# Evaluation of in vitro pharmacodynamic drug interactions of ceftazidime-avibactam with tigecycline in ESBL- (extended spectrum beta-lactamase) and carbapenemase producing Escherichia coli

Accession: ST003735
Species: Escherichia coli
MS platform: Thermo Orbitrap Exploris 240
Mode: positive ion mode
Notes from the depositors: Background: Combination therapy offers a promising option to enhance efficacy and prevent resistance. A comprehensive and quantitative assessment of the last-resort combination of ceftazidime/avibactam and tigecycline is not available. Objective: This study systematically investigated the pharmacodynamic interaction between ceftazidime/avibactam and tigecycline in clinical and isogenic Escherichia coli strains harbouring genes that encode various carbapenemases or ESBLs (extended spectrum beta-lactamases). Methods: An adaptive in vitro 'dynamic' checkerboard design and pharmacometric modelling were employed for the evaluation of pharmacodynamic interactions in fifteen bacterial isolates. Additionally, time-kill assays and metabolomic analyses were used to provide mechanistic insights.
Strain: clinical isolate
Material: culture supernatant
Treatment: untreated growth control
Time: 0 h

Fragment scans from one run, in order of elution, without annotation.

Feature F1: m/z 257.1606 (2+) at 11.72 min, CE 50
70.0650;89
84.0806;37
86.0962;22
98.0599;41
98.0964;100
112.0867;11
126.0553;13
139.0866;18
175.1195;12
209.0923;10

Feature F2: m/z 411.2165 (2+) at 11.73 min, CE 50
86.0601;24
127.0866;100
143.0827;10
155.0811;19
171.0765;15
228.4029;66
228.4354;45
497.2793;10
554.3102;12
667.3504;73

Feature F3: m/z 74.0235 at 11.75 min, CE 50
46.0288;4
56.0017;3
56.0494;90
57.0334;45
74.0236;100

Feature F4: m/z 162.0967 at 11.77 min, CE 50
86.0661;4
87.0737;15
98.0613;9
100.0769;9
115.0879;100
162.0970;8

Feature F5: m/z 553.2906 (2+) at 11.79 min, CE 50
127.0873;77
129.1025;88
171.0775;36
219.4280;33
228.4124;91
261.4191;33
608.7501;31
667.3550;68
764.4023;79
821.4291;100

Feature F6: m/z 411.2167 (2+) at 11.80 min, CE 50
86.0600;21
127.0865;100
143.0816;9
155.0817;25
158.0924;9
171.0760;21
228.4070;28
228.4389;10
667.3521;81
668.3547;11

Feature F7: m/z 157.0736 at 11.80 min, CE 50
83.0609;7
84.0635;11
93.0447;3
94.0480;9
96.0637;7
110.0712;25
111.0750;100

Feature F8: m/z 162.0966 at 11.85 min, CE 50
86.0658;4
87.0737;15
98.0614;9
100.0770;8
115.0879;100
162.0967;7

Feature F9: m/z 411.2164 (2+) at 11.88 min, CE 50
86.0599;23
127.0866;100
155.0811;22
171.0765;20
228.4079;15
255.1453;11
411.2209;20
554.3045;13
667.3514;78
668.3587;15

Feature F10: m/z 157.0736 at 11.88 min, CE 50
83.0608;7
84.0635;12
94.0481;9
96.0637;8
110.0712;24
111.0751;100

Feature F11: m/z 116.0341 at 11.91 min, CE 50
70.0650;100

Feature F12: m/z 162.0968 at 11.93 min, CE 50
86.0659;4
87.0737;16
98.0614;9
100.0772;9
115.0880;100
162.0970;9

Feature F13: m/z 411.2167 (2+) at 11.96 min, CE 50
86.0598;21
127.0865;100
143.0814;13
155.0812;25
171.0764;17
228.4291;19
554.3047;11
650.3307;11
667.3513;75
668.3549;12

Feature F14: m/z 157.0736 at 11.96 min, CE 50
83.0609;6
84.0635;12
94.0480;8
96.0637;8
110.0712;25
111.0751;100

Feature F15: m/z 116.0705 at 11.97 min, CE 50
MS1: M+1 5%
70.0650;100
116.0705;22

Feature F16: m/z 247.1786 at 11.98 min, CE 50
56.0494;4
84.0807;100
85.0840;70
129.1022;3
130.1058;4
148.1164;3
230.1582;5

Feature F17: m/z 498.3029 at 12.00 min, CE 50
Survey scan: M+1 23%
70.0651;34
74.6762;14
224.7832;14
228.4133;100
228.4591;21
388.0527;14
395.5056;16
405.6214;14

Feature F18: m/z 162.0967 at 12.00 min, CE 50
86.0658;5
87.0737;14
98.0614;9
100.0770;8
115.0879;100
162.0968;7

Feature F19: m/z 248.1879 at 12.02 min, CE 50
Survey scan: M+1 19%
56.0493;3
84.0807;100
85.0839;48
86.0871;14
231.1597;4

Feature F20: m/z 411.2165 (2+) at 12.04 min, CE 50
86.0601;20
127.0865;100
141.1022;10
143.0814;16
155.0818;25
171.0766;15
228.4082;37
554.3038;11
650.3209;9
667.3505;90

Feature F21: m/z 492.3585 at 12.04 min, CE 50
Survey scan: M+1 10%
72.0809;100
84.0443;91
85.0483;71
102.0549;78

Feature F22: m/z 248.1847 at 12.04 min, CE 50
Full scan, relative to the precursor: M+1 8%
56.0494;4
84.0807;100
85.0839;48
86.0872;14
231.1602;5

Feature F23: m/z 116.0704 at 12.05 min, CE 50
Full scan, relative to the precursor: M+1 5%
70.0650;100
116.0705;21

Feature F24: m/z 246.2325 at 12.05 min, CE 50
84.0807;100
129.1019;5
147.1124;3
229.1551;3

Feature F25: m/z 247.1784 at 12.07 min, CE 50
56.0493;4
84.0807;100
85.0840;68
129.1023;4
130.1059;4
230.1583;6

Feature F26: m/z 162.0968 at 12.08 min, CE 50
86.0660;4
87.0738;15
98.0615;6
100.0770;7
115.0880;100
162.0971;8

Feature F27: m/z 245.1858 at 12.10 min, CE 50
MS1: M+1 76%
56.0493;3
70.0650;6
84.0806;100
86.0963;37
129.1020;5
147.1127;3

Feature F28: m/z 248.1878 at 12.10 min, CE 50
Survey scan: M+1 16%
84.0806;100
85.0840;44
86.0873;19
231.1618;4

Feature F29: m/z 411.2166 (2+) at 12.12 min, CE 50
86.0602;24
120.9598;17
127.0863;100
155.0817;29
228.4049;57
228.4357;31
354.8794;17
662.5190;18
667.3505;71
783.7780;16

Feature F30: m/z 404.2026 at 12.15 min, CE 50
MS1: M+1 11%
70.0650;38
72.0809;78
84.0808;100
129.1019;39
156.1788;26
173.1277;56

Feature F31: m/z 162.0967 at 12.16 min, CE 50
72.0628;4
86.0662;3
87.0736;16
98.0616;11
100.0772;8
115.0880;100
162.0970;9

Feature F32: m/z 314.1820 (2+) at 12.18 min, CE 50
70.0651;34
84.0808;35
86.0965;52
114.1047;16
139.0868;42
167.0807;17
209.0924;26
228.4179;100
254.1543;17
402.2479;36

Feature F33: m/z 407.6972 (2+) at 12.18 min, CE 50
86.0961;16
129.1023;14
169.4199;10
228.4176;100
276.5064;10
388.0206;10
389.6188;11
423.1016;9
570.3033;16
653.3350;16

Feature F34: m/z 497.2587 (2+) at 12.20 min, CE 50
143.0817;11
146.3994;11
228.4037;100
228.4363;58
258.6107;9
306.5472;11
368.2885;10
485.5783;12
552.0360;14

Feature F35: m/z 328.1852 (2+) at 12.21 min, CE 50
70.0650;100
72.0805;46
84.0443;40
112.0869;16
115.0869;22
181.0975;16
209.0911;20
228.3982;18
228.4292;57
388.2307;16

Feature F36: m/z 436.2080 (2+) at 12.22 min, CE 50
115.0865;12
127.0863;100
155.0815;35
181.0969;13
228.4078;22
255.1435;18
513.2785;28
570.3000;80
653.3363;50
717.3427;18

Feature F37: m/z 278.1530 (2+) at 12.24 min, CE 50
61.0106;21
70.0651;17
72.0809;7
84.0807;100
104.0529;39
129.1026;29
130.0860;32
147.1128;16
213.5972;7
228.4199;12

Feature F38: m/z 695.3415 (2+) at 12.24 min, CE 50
171.0772;48
187.1082;71
197.1046;58
228.4235;100
454.2309;43
485.2470;31
669.3353;33
707.1168;32
908.4617;43
917.8895;34

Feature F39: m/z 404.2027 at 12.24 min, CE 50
58.9268;43
72.0810;96
84.0806;100
129.1014;65
146.9875;81
173.1286;90
273.1951;60
323.9284;51
373.7384;56

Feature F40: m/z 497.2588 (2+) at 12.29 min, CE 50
217.5294;10
228.3951;20
228.4264;100
280.1208;9

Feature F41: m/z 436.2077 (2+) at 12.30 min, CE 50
112.0877;19
127.0867;98
155.0815;45
228.4085;100
228.4390;37
238.1198;20
483.3367;21
513.2784;42
570.2979;80
653.3321;33

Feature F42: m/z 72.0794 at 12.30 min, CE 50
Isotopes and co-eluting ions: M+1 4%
55.0541;100
57.0572;15
72.0807;90

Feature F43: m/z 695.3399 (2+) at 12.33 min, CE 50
171.0767;66
187.1080;71
197.1032;57
228.4175;100
454.2290;41
513.2423;24
669.3276;25
908.4654;38
936.4553;34
937.4631;27

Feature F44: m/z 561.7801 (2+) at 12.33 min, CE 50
123.3665;11
127.0871;14
129.1025;19
171.0769;14
187.1078;30
218.6763;11
224.4455;11
228.4107;100
641.3321;13
669.3325;27

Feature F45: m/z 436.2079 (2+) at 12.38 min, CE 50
102.0424;15
113.4769;13
127.0869;26
205.8659;12
228.4106;100
529.2441;13
570.2954;21
676.0311;15

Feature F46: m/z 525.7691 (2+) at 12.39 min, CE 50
127.0868;100
143.0814;31
155.0816;38
171.0769;27
228.3992;51
228.4307;95
234.6405;26
390.8111;23
398.9888;26
896.4564;65

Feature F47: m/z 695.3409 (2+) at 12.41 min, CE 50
155.0815;39
171.0765;69
187.1083;100
197.1037;69
228.4198;87
454.2314;51
485.2474;35
513.2379;33
908.4503;63
936.4500;71

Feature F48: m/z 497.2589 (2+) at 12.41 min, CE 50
127.0872;18
167.9977;13
171.0767;18
228.3973;24
228.4282;100
244.1661;20
453.2535;15
481.2562;18
525.2451;15
750.3497;15

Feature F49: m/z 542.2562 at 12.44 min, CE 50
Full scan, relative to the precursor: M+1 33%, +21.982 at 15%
70.0651;51
84.0802;22
103.3553;15
107.3938;13
152.8340;16
171.2561;13
191.2742;16
228.4105;100

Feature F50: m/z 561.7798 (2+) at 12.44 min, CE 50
149.0218;27
155.0810;34
187.1081;36
227.0777;29
228.4120;100

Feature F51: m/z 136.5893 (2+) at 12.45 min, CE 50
60.0556;11
70.0650;100
116.0704;8
130.0974;4
158.0923;4
175.1189;16

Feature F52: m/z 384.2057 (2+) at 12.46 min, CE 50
84.0807;20
86.0603;37
95.4414;21
110.0714;46
156.0766;34
201.1115;21
215.8978;26
228.4176;100
294.4085;21
526.3020;21

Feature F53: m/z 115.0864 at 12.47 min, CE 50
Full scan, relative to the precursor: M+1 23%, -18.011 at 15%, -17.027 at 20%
70.0650;100
115.0868;11

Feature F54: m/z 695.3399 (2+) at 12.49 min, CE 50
171.0762;13
187.1079;28
197.1037;18
228.4025;100
228.4350;71
284.9851;10
296.0083;11
327.6425;12
337.3198;10
936.4464;16

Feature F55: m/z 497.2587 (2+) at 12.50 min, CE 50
127.0868;100
129.1024;74
141.1025;51
210.8816;48
228.4234;100
475.2589;60
481.2465;46
497.2567;100
621.3508;77
678.3696;56

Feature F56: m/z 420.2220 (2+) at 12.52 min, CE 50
121.6607;33
130.8850;32
197.1032;59
203.1035;60
228.4243;100
473.9505;32
609.3450;68
637.3461;48

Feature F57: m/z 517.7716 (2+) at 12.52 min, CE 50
127.0869;69
129.1021;58
228.4099;100
244.1660;45
268.1396;47
308.1344;87
517.7736;69
566.2683;92
706.3581;49
791.3892;44

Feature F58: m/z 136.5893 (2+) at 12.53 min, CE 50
60.0555;12
70.0650;100
71.0683;3
116.0705;8
130.0974;4
175.1189;15

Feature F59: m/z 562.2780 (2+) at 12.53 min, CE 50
118.6358;36
127.0868;93
169.0975;39
195.5859;31
228.4029;99
228.4338;100
811.4064;63
882.4504;40

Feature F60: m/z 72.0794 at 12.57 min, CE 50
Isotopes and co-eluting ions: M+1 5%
55.0541;100
57.0572;14
72.0807;94

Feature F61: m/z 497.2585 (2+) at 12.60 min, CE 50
151.9282;30
228.3976;59
228.4437;100
375.0846;30
433.0504;30
438.1921;27
459.6607;27

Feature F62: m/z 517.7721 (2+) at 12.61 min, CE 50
127.0867;70
129.1024;67
228.4157;100
244.1660;44
308.1364;43
517.7735;75
538.2690;46
566.2715;76
706.3671;77
791.3803;83

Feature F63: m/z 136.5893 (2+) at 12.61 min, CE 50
60.0556;8
70.0650;100
91.0543;7
116.0706;7
119.0496;3
158.0927;4
175.1192;13
228.4011;12
228.4335;13

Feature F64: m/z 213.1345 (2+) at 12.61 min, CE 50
60.0556;8
70.0650;23
83.0602;21
86.0963;32
93.0445;13
110.0712;100
111.0751;7
175.1187;21
228.4286;9
288.2036;11

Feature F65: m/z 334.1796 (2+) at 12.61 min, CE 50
86.0598;18
95.3180;25
119.4517;15
127.0865;100
155.0814;26
164.0686;14
175.1190;20
228.4017;44
228.4343;40
513.2770;51

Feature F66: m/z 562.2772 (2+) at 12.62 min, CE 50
126.8082;12
127.0867;17
134.5897;12
155.0811;18
228.4178;100
586.6385;13
655.2850;13
694.8172;12
754.3788;16
811.4053;40

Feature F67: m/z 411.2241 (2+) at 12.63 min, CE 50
101.0713;26
129.1024;36
130.0860;71
136.0754;95
147.1126;73
192.1022;29
228.4173;71
237.1230;100
310.1778;28
411.2214;18

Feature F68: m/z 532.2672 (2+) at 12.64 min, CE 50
112.0862;31
127.0499;38
127.0869;53
143.0816;51
155.0812;32
171.0767;35
228.3989;49
228.4301;100
554.3085;52
722.3931;51

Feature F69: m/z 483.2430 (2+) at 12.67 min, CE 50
127.0874;70
141.1024;66
155.0817;66
228.3867;65
228.3965;78
228.4325;71
228.4505;86
274.0029;41
653.3397;100
724.3701;58

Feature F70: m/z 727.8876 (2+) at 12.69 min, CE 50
164.1999;7
171.0770;11
195.9219;8
228.4177;100
495.2440;8
727.8885;49

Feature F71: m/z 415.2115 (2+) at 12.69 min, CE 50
126.0548;40
127.0871;31
171.0751;25
189.0873;48
228.4168;100
272.6619;20
283.2656;23
439.7520;22
613.3382;32
759.2687;26

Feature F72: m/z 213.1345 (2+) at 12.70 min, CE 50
60.0555;7
70.0650;19
83.0603;18
86.0963;26
93.0447;13
110.0712;100
116.0706;7
158.0922;4
175.1189;18
288.2033;13

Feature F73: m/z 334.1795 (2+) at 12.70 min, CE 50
72.0810;21
84.0807;50
86.0601;39
127.0867;100
129.1025;63
130.1057;29
171.0775;29
228.3999;34
228.4308;44
513.2744;82

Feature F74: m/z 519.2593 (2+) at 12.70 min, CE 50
129.1029;12
141.1018;18
187.1072;17
209.4767;11
228.4075;100
228.4390;27
357.1810;11
497.2625;25
519.2632;20
592.3388;14

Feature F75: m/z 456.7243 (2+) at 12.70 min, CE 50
103.8478;22
127.0863;26
129.1022;44
130.0261;27
159.7491;24
187.1076;51
228.4049;100
228.4358;39

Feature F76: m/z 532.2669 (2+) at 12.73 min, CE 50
127.0868;42
143.0819;35
155.0822;38
158.0922;34
228.4137;100
240.0983;48
423.0700;31
554.2984;40
625.3342;42
779.4125;33

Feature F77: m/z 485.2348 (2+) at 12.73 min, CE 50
124.6941;13
127.0865;16
129.1023;25
152.4136;12
203.3319;14
228.4231;100
254.8783;13
305.0099;13
436.6343;13
902.7062;14

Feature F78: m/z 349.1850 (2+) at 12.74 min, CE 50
84.6457;20
110.3160;18
118.8786;17
127.0866;31
127.2927;16
159.8957;17
175.5359;17
195.4863;19
228.4091;100
241.1505;18

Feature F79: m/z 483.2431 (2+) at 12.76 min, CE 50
110.0715;100
115.0879;62
127.0868;92
157.6380;58
189.0869;46
228.4143;100
596.3031;46
653.3417;82
724.3741;59
863.7145;49

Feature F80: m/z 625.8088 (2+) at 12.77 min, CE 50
155.0819;47
228.4055;100
228.4364;64
244.1686;33
254.2880;32
309.1917;37
414.1558;35
642.8371;32

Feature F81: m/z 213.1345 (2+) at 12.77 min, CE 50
60.0556;7
70.0651;23
83.0603;18
86.0964;25
93.0447;12
110.0712;100
116.0707;7
175.1190;18
228.4064;7
288.2028;13

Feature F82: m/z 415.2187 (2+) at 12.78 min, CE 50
129.1024;6
197.1289;6
228.4114;100
234.2042;5
369.5712;5
433.0723;5
596.6018;4
602.6675;4
718.4059;5
725.7316;5

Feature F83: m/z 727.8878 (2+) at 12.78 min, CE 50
170.7012;15
171.0769;21
180.0276;15
187.6506;16
228.4033;75
228.4348;48
327.4792;15
634.3157;14
654.3039;16
727.8883;100

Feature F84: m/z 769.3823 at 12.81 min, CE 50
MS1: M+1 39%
84.0809;96
127.0873;100
129.1022;41
130.0864;41
155.0818;50
159.0779;45
301.1886;74
403.0180;38
597.3328;38
769.3871;78

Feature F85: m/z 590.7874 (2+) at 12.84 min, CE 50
124.3456;43
127.0861;69
228.4031;91
228.4323;100
315.0758;49
328.3910;44
367.8543;47

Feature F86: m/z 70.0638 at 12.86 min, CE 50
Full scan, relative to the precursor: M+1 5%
43.0541;1
68.0492;1
70.0650;100

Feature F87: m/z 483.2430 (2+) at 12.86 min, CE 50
116.3800;13
127.0866;13
155.0806;14
175.1374;14
187.2737;13
207.9203;12
228.4178;100
270.1993;14
469.0543;12
653.3412;19

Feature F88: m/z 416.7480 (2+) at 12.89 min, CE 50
106.1159;23
112.0870;29
128.1077;40
129.1019;42
173.1288;100
189.5146;23
228.4251;95
241.1290;43
486.2651;49
632.3759;49

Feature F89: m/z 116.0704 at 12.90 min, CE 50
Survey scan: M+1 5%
70.0650;100
116.0705;22

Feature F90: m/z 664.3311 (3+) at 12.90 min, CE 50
171.0760;28
228.4024;100
228.4345;74
649.6685;40
650.0026;37
650.3287;36
1096.9532;32

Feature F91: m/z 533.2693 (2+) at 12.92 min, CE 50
125.8714;13
129.1019;17
153.4461;11
162.2139;13
187.1081;13
228.3963;29
228.4284;100
342.2878;12
386.7956;13
505.0970;11

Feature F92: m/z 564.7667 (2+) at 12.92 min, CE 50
121.1853;28
171.0762;32
187.1076;52
228.3726;48
228.4288;100
228.4997;32
310.3169;28
344.9019;27
429.0860;26
798.3713;36

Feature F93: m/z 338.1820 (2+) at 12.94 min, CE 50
112.0868;58
116.0704;19
136.0756;32
140.0820;19
158.0924;16
175.1189;94
278.1498;15
279.1328;17
321.1562;55
338.1819;100

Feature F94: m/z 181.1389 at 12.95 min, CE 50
61.0589;31
70.0652;3
74.0784;100
76.0942;4
121.0871;16
135.1142;9
164.1124;3
181.1386;10

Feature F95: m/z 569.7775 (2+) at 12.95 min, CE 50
127.0869;32
167.4733;15
228.3983;62
228.4313;100
292.9943;13
372.2249;19
439.6693;14
481.4626;12
1047.5172;15

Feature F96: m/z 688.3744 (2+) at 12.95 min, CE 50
143.0817;13
143.1182;12
171.0763;15
228.4171;100
603.3226;27

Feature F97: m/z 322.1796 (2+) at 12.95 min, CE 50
70.0651;52
84.0807;55
86.0964;29
94.6408;28
95.0602;29
100.9980;29
150.1026;38
228.4117;100
318.0445;26
525.6708;30

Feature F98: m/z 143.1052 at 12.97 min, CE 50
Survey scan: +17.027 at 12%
40.9059;27
55.0541;35
65.0604;41
70.0652;100
86.0968;30
107.9962;26
112.0867;44

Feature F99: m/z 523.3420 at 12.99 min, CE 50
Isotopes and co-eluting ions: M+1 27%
60.0557;17
70.0650;27
116.0710;13
175.1189;100

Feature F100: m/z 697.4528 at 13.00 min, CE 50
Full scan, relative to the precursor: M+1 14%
116.0709;13
175.1188;100
228.4287;35
521.0149;8

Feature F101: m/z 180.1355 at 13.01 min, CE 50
60.0556;7
61.0590;46
73.0751;100
74.0785;76
103.0832;5
120.0836;22
121.0874;8
134.1112;13
175.9501;5
180.1364;13

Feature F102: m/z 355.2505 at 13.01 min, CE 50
70.0653;100
139.0105;46
163.1457;51
175.1209;73
181.1406;50

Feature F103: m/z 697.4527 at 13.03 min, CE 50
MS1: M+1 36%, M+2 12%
78.9026;31
81.9639;37
140.8275;40
175.1189;100
328.0089;35

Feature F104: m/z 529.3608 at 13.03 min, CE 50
70.0650;100
129.8744;59
138.9199;56
164.1121;60
175.1203;48
429.7173;44

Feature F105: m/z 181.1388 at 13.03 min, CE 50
61.0589;36
74.0784;100
76.0940;4
121.0873;20
135.1142;10
164.1125;4
181.1391;14

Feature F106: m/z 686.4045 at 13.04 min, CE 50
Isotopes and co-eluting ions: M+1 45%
80.0136;40
212.1459;41
338.1828;100
551.9493;41

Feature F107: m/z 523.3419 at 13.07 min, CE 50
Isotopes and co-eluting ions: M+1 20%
60.0557;23
70.0651;32
101.0757;10
142.0280;13
152.8553;12
175.1192;100
213.0477;10
215.9665;11
423.8454;11

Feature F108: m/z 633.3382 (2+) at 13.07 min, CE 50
137.3970;13
175.1194;17
228.4100;100
405.2256;20
633.3430;35
1025.8834;13

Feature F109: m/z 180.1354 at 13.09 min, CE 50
61.0591;42
73.0751;100
74.0784;94
99.9606;15
120.0840;14
121.0872;12
163.1096;14

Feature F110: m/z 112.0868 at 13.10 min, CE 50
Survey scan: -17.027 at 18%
56.0493;14
70.0650;54
84.0805;25
95.0603;100
96.0441;12
112.0866;66

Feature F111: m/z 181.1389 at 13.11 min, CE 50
61.0589;33
74.0784;100
76.0941;3
121.0873;18
135.1142;8
164.1120;4
181.1387;12

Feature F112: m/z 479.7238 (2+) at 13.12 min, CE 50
106.0502;8
110.5547;7
158.7907;7
167.4624;7
213.9870;8
228.4173;100
322.2561;7
416.0164;8
470.3258;7
703.0046;7

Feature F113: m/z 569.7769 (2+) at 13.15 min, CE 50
127.0872;13
129.1023;12
155.0806;16
171.0764;11
228.4225;100
268.5167;9
372.2258;11
458.1977;12
489.2853;10
913.4498;13

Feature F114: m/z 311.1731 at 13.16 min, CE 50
56.0494;4
84.0807;100
85.0839;44
129.1021;5

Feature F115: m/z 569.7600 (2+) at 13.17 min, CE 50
127.0872;33
155.0821;18
171.0767;29
228.3975;29
228.4282;100
372.2251;44
470.1769;19
505.7511;19
628.2609;39
881.4152;20

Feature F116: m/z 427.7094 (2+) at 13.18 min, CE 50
102.0551;32
131.1697;19
228.4149;100
420.7324;22
548.9033;22
589.8743;19
850.0765;19

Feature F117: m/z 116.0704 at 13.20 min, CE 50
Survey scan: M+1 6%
70.0650;100
116.0705;22

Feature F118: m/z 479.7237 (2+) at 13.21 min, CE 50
106.0499;33
208.9666;20
216.0580;20
228.4053;100
228.4362;39
252.8199;21
406.5583;24
729.5302;21
913.0720;21
